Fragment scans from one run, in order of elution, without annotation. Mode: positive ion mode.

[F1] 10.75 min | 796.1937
793.4844 (100), 794.4872 (35), 747.4865 (21), 792.5239 (19), 337.1103 (15), 748.4903 (12), 255.1551 (11), 305.1644 (9), 758.9903 (9), 793.3521 (9)

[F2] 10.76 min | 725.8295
725.8270 (100), 685.4400 (26), 723.8284 (22), 723.4983 (20), 724.1651 (15), 723.1634 (14), 87.0440 (12), 686.4349 (11), 117.0921 (9), 273.1884 (7)

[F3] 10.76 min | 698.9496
698.9457 (100), 559.5213 (27), 337.1026 (22), 157.1186 (18), 87.0392 (16), 696.9875 (16), 675.4421 (16), 695.4731 (15), 695.9761 (13), 149.0158 (12)

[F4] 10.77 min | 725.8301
725.8295 (100), 685.4363 (34), 686.4363 (18), 724.1797 (16), 723.4980 (15), 723.8271 (14), 723.1659 (14), 87.0443 (9), 81.0313 (8), 175.1328 (5)

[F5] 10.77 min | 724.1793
685.4340 (100), 87.0433 (56), 686.4405 (53), 117.0905 (41), 724.1826 (22), 721.5202 (19), 200.1222 (18), 722.5135 (15), 229.1421 (15), 81.0305 (14)

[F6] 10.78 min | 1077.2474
1075.7241 (100), 1077.2429 (75), 1074.2544 (36), 1074.7550 (25), 1073.2505 (19), 1073.7555 (17), 1075.2666 (14), 1053.2249 (13), 203.1283 (13), 81.0306 (12)

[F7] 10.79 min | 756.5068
726.8467 (100), 754.5189 (88), 754.0165 (70), 753.2704 (63), 753.3266 (43), 734.5103 (42), 504.9939 (41), 752.6984 (38), 445.1977 (37), 619.3800 (36)

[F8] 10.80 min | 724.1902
685.4295 (100), 724.1804 (52), 686.4410 (34), 117.0894 (32), 721.5045 (27), 721.8459 (20), 175.1352 (20), 99.0788 (18), 296.1978 (17), 414.2605 (17)

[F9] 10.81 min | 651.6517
337.1060 (100), 338.1069 (30), 648.4313 (9), 339.1131 (6), 649.4390 (5), 649.1200 (4), 649.4719 (4), 526.3358 (4), 413.0936 (3), 417.0817 (3)

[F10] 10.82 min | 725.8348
725.8274 (100), 685.4346 (37), 724.1716 (14), 723.5034 (12), 686.4406 (11), 87.0452 (9), 723.8381 (8), 723.1551 (8), 186.1234 (7), 117.0895 (6)

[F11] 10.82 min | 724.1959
685.4327 (100), 175.1330 (27), 87.0432 (22), 686.4395 (21), 81.0313 (17), 505.3366 (12), 721.5592 (12), 186.1278 (10), 233.1722 (10), 200.1197 (10)

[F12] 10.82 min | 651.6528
337.1060 (100), 648.4404 (15), 338.1057 (14), 649.4249 (4), 609.9744 (3), 649.0986 (3), 337.0471 (3), 412.2946 (2), 648.0953 (2), 648.7848 (2)

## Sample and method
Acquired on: maXis
Run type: blank
Project: Danone fermentation study
